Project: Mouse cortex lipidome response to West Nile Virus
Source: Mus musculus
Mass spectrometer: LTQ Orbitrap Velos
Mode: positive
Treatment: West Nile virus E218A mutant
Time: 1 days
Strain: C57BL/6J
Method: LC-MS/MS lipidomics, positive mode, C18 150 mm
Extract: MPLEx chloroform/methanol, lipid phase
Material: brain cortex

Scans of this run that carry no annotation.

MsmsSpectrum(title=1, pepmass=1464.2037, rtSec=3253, ions=[(714.2231, 120), (731.7267, 1000), (732.6326, 670), (733.7152, 166), (734.6740, 239), (746.4997, 66), (914.6959, 592), (915.7808, 664), (916.6704, 81), (917.8882, 446)])

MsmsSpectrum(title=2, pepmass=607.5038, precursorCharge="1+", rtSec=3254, ions=[(135.1563, 40), (159.0959, 152), (169.1246, 45), (185.1674, 58), (237.1355, 266), (279.2420, 1000), (335.3188, 48), (435.5236, 59), (437.4560, 247), (459.5298, 128)])

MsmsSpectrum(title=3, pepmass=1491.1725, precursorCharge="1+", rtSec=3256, ions=[(731.6175, 549), (745.5938, 41), (760.6222, 716), (774.6335, 96), (943.6617, 1000)])

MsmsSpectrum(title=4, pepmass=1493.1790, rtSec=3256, ions=[(731.6206, 390), (732.6149, 509), (733.6335, 151), (760.5901, 511), (761.5752, 668), (762.6075, 151), (775.7109, 81), (943.6875, 673), (944.6809, 1000), (945.6851, 232)])

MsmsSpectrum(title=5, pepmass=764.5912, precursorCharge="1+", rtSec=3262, ions=[(184.0730, 1000), (185.0766, 426), (186.0773, 458), (187.0807, 103)])

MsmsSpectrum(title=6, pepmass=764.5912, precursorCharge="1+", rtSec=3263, ions=[(184.0304, 1000), (185.0058, 406), (186.0242, 558), (187.0487, 114), (623.5963, 103)])

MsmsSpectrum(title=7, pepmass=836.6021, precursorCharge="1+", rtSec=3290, ions=[(183.9993, 1000), (184.9969, 175), (186.0722, 47), (651.5376, 277)])

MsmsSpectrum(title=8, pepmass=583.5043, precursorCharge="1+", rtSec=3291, ions=[(203.0840, 214), (279.2309, 1000), (439.4681, 626), (463.0412, 615), (471.4321, 849), (510.5425, 852), (565.5571, 224)])

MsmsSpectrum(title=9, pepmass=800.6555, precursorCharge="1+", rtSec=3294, ions=[(184.0728, 1000), (185.0766, 168), (186.0773, 85), (198.0884, 602), (757.5063, 33)])

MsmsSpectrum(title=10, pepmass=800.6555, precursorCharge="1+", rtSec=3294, ions=[(198.1325, 747), (416.4496, 159), (436.5166, 160), (575.7200, 191), (637.6429, 267), (676.6665, 582), (702.7222, 196), (757.7278, 866), (782.8090, 1000), (800.6569, 301)])

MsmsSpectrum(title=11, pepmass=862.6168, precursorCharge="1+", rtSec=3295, ions=[(184.0542, 1000), (185.0058, 123), (186.0393, 87), (504.3794, 87), (552.3486, 113), (620.6480, 87), (651.7228, 166), (655.8781, 94), (782.6454, 87), (837.1586, 127)])

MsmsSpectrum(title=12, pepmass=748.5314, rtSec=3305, ions=[(184.0914, 1000), (364.2825, 379), (385.3727, 158), (386.3796, 133), (606.5645, 190), (624.5677, 145), (625.5826, 533), (703.5813, 122), (704.5393, 959), (705.6300, 542)])
